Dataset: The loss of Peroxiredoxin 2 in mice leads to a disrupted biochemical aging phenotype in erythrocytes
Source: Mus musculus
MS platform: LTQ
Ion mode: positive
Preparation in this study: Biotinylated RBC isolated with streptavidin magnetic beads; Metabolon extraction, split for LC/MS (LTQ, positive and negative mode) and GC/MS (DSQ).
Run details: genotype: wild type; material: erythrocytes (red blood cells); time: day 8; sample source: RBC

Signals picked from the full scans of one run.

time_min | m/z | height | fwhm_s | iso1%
1.86 | 305.0 | 1.5e4 | 2 | -
1.86 | 606.9 | 1.2e4 | 2 | -
1.86 | 446.2 | 1.1e4 | 2 | -
1.86 | 452.1 | 1.1e4 | 2 | -
1.86 | 419.7 | 1.0e4 | 4 | -
1.86 | 317.5 | 9.9e3 | 2 | -
1.87 | 330.2 | 6.2e4 | 2 | 29
1.87 | 143.1 | 3.2e4 | 22 | -
1.87 | 367.2 | 1.2e4 | 2 | -
1.87 | 319.0 | 1.1e4 | 3 | -
1.88 | 418.6 | 1.4e4 | 7 | -
1.88 | 178.1 | 2.4e4 | 22 | -
1.88 | 411.9 | 2.3e4 | 5 | -
1.89 | 225.1 | 2.3e4 | 3 | -
1.90 | 101.2 | 2.2e4 | 41 | -
1.90 | 209.2 | 3.6e4 | 21 | -
1.90 | 380.2 | 1.5e4 | 2 | 24
1.91 | 411.1 | 3.0e4 | 10 | -
1.95 | 436.1 | 4.7e4 | 2 | 25
1.97 | 194.1 | 3.6e4 | 21 | -
1.97 | 329.1 | 1.4e4 | 5 | -
1.97 | 409.7 | 1.2e4 | 3 | -
1.98 | 226.1 | 2.7e4 | 3 | -
1.98 | 231.1 | 1.7e4 | 4 | -
1.98 | 531.1 | 1.3e4 | 2 | 47
1.99 | 217.1 | 5.4e4 | 16 | -
2.00 | 121.1 | 5.6e4 | 21 | -
2.00 | 207.1 | 1.7e4 | 20 | -
2.01 | 116.1 | 1.9e4 | 22 | -
2.01 | 419.2 | 1.1e4 | 12 | -
2.02 | 115.2 | 4.5e4 | 2 | -
2.02 | 132.1 | 2.2e4 | 21 | -
2.03 | 411.5 | 3.8e4 | 13 | 30
2.03 | 527.2 | 9.9e3 | 2 | -
2.04 | 409.0 | 1.5e4 | 6 | -
2.05 | 134.2 | 2.3e4 | 21 | -
2.05 | 242.1 | 1.9e4 | 2 | -
2.06 | 444.9 | 1.2e4 | 3 | -
2.06 | 107.2 | 3.8e4 | 8 | -
2.07 | 198.1 | 5.2e4 | 22 | -
2.07 | 410.9 | 2.8e4 | 10 | -
2.07 | 329.8 | 2.4e4 | 30 | -
2.07 | 410.1 | 1.7e4 | 5 | -
2.08 | 205.1 | 3.1e4 | 21 | -
2.08 | 293.3 | 1.5e4 | 2 | -
2.11 | 229.0 | 5.1e4 | 2 | -
2.11 | 230.0 | 1.8e4 | 3 | -
2.11 | 255.1 | 1.7e4 | 7 | -
2.11 | 228.1 | 2.0e4 | 3 | -
2.11 | 307.1 | 1.1e4 | 15 | -
2.12 | 252.1 | 1.0e4 | 9 | -
2.14 | 280.0 | 4.3e4 | 4 | -
2.14 | 411.9 | 2.3e4 | 7 | -
2.14 | 402.3 | 9.9e3 | 2 | -
2.16 | 259.2 | 1.1e4 | 6 | -
2.17 | 146.1 | 6.5e4 | 2 | -
2.19 | 188.0 | 2.0e4 | 22 | -
2.19 | 300.3 | 5.2e4 | 2 | -
2.19 | 259.9 | 1.4e4 | 13 | -
2.20 | 380.2 | 1.1e4 | 2 | -
2.22 | 381.0 | 1.4e4 | 2 | -
2.22 | 603.9 | 6.8e4 | 2 | 40
2.22 | 603.2 | 2.2e4 | 2 | -
2.22 | 318.2 | 2.0e4 | 3 | -
2.22 | 517.9 | 1.5e4 | 2 | 31
2.22 | 376.5 | 1.2e4 | 2 | 39
2.23 | 417.3 | 3.5e4 | 2 | -
2.23 | 343.8 | 2.0e4 | 1 | -
2.23 | 269.2 | 2.0e4 | 3 | -
2.23 | 354.1 | 1.7e4 | 3 | -
2.23 | 309.0 | 1.4e4 | 3 | -
2.23 | 340.9 | 1.2e4 | 2 | -
2.23 | 310.1 | 1.0e4 | 2 | -
2.23 | 232.1 | 3.0e4 | 4 | -
2.23 | 313.0 | 1.8e4 | 7 | -
2.23 | 312.1 | 1.7e4 | 2 | -
2.23 | 318.1 | 1.2e4 | 4 | -
2.23 | 357.5 | 1.0e4 | 3 | -
2.24 | 278.0 | 1.2e4 | 4 | -
2.24 | 528.9 | 1.1e4 | 2 | -
2.24 | 250.3 | 1.0e4 | 3 | -
2.25 | 298.1 | 6.7e4 | 2 | 24
2.25 | 205.1 | 4.6e4 | 3 | -
2.25 | 117.1 | 2.6e4 | 4 | -
2.25 | 243.1 | 1.1e4 | 8 | -
2.26 | 256.1 | 7.9e4 | 3 | 18
2.26 | 134.2 | 2.2e4 | 21 | -
2.26 | 261.1 | 1.3e4 | 3 | -
2.27 | 316.2 | 6.3e4 | 2 | 27
2.27 | 270.1 | 3.3e4 | 2 | -
2.27 | 445.1 | 1.3e4 | 3 | 42
2.27 | 255.2 | 1.3e4 | 8 | -
2.27 | 164.0 | 5.4e4 | 22 | -
2.27 | 176.1 | 2.3e4 | 22 | -
2.27 | 284.2 | 1.2e4 | 5 | -
2.27 | 275.1 | 9.9e3 | 2 | -
2.28 | 239.2 | 2.6e4 | 7 | -
2.29 | 245.1 | 3.0e4 | 4 | -
2.30 | 244.1 | 2.9e4 | 2 | -
2.30 | 159.1 | 2.2e4 | 45 | -
2.30 | 329.9 | 1.8e4 | 12 | -
2.30 | 409.8 | 1.1e4 | 4 | -
2.30 | 148.2 | 3.8e4 | 22 | -
2.30 | 163.1 | 2.9e4 | 67 | -
2.30 | 410.3 | 2.1e4 | 17 | -
2.30 | 336.4 | 1.1e4 | 3 | -
2.31 | 329.2 | 1.3e4 | 7 | -
2.32 | 280.1 | 9.9e3 | 23 | -
2.33 | 300.3 | 6.4e4 | 2 | -
2.34 | 246.1 | 2.2e4 | 3 | -
2.34 | 445.1 | 2.2e4 | 2 | -
2.36 | 121.1 | 5.1e4 | 21 | -
2.36 | 410.8 | 2.6e4 | 3 | -
2.36 | 278.2 | 1.5e4 | 10 | -
2.37 | 411.8 | 2.6e4 | 3 | -
2.37 | 415.3 | 1.0e4 | 3 | 36
2.39 | 394.5 | 7.2e4 | 4 | -
2.39 | 805.1 | 1.1e4 | 12 | -
2.40 | 165.0 | 3.3e4 | 65 | -
2.40 | 411.3 | 3.8e4 | 3 | -
2.40 | 154.1 | 1.4e4 | 14 | -
2.40 | 409.7 | 1.2e4 | 5 | -
2.41 | 142.2 | 1.1e4 | 12 | -
2.41 | 254.0 | 1.0e4 | 14 | -
2.42 | 177.0 | 2.6e4 | 21 | -
2.43 | 297.1 | 1.0e4 | 11 | -
2.45 | 445.1 | 2.3e4 | 2 | -
2.46 | 468.1 | 2.2e4 | 2 | 33
2.46 | 156.2 | 1.1e4 | 18 | -
2.47 | 411.6 | 3.8e4 | 3 | -
2.48 | 416.2 | 2.2e4 | 3 | -
2.48 | 242.1 | 1.6e4 | 3 | -
2.48 | 283.1 | 1.5e4 | 24 | -
2.48 | 261.1 | 1.3e4 | 3 | -
2.48 | 408.9 | 1.1e4 | 30 | -
2.48 | 236.1 | 1.0e4 | 45 | -
2.48 | 126.2 | 1.0e4 | 16 | -
2.49 | 300.1 | 6.0e4 | 2 | 31
2.49 | 305.1 | 1.2e4 | 3 | -
2.50 | 201.0 | 5.6e4 | 3 | -
2.50 | 206.1 | 4.7e4 | 3 | -
2.50 | 314.1 | 4.3e4 | 2 | 33
2.50 | 319.2 | 1.1e4 | 3 | -
2.51 | 425.9 | 9.9e3 | 8 | -
2.52 | 410.6 | 2.9e4 | 4 | -
2.52 | 329.6 | 2.3e4 | 4 | -
2.53 | 441.9 | 1.5e4 | 4 | -
2.53 | 805.4 | 1.4e4 | 5 | -
2.53 | 363.1 | 1.0e4 | 2 | -
2.53 | 474.0 | 2.3e4 | 2 | 37
2.56 | 411.0 | 3.2e4 | 3 | -
2.56 | 161.0 | 2.0e4 | 22 | -
2.56 | 410.1 | 2.0e4 | 2 | -
2.56 | 419.2 | 1.4e4 | 27 | -
2.57 | 227.2 | 4.3e4 | 2 | -
2.57 | 219.1 | 3.9e4 | 2 | -
2.57 | 284.1 | 3.5e4 | 2 | -
2.57 | 228.1 | 2.5e4 | 4 | -
2.57 | 220.0 | 1.8e4 | 13 | -
2.57 | 274.9 | 1.8e4 | 2 | 31
2.57 | 257.1 | 1.5e4 | 5 | -
2.57 | 258.1 | 1.4e4 | 3 | -
2.57 | 250.1 | 1.3e4 | 3 | -
2.57 | 289.2 | 1.1e4 | 3 | -
2.58 | 179.1 | 4.1e4 | 2 | -
2.58 | 214.0 | 4.0e4 | 2 | -
2.58 | 215.1 | 2.8e4 | 9 | -
2.58 | 330.9 | 1.1e4 | 2 | -
2.59 | 231.0 | 1.8e4 | 23 | -
2.59 | 329.2 | 1.2e4 | 3 | -
2.59 | 300.8 | 3.4e4 | 2 | -
2.59 | 193.2 | 3.2e4 | 2 | -
2.59 | 304.0 | 1.6e4 | 4 | -
2.59 | 285.9 | 1.3e4 | 3 | -
2.60 | 299.7 | 7.5e4 | 2 | -
2.60 | 337.8 | 6.7e4 | 2 | 34
2.60 | 261.1 | 3.0e4 | 2 | -
2.60 | 585.8 | 2.8e4 | 2 | 30
2.60 | 302.9 | 2.8e4 | 2 | -
2.60 | 439.8 | 2.6e4 | 3 | -
2.60 | 356.7 | 2.5e4 | 2 | -
2.60 | 435.0 | 2.3e4 | 3 | -
2.60 | 557.3 | 2.0e4 | 2 | -
2.60 | 272.1 | 2.0e4 | 2 | -
2.60 | 436.0 | 1.8e4 | 4 | -
2.60 | 285.0 | 1.7e4 | 3 | -
2.60 | 441.0 | 1.6e4 | 2 | -
2.60 | 271.0 | 1.4e4 | 3 | -
2.60 | 365.4 | 1.3e4 | 2 | -
2.60 | 559.1 | 1.3e4 | 3 | -
2.60 | 269.0 | 1.3e4 | 2 | -
2.60 | 221.1 | 1.3e4 | 11 | -
2.60 | 267.0 | 1.2e4 | 4 | -
2.60 | 262.1 | 1.2e4 | 6 | -
2.60 | 427.2 | 1.2e4 | 4 | -
2.60 | 348.8 | 1.1e4 | 2 | -
2.60 | 355.8 | 4.3e4 | 1 | -
2.60 | 447.0 | 3.6e4 | 2 | -
2.60 | 435.5 | 2.8e4 | 2 | -
2.60 | 438.8 | 2.7e4 | 2 | -
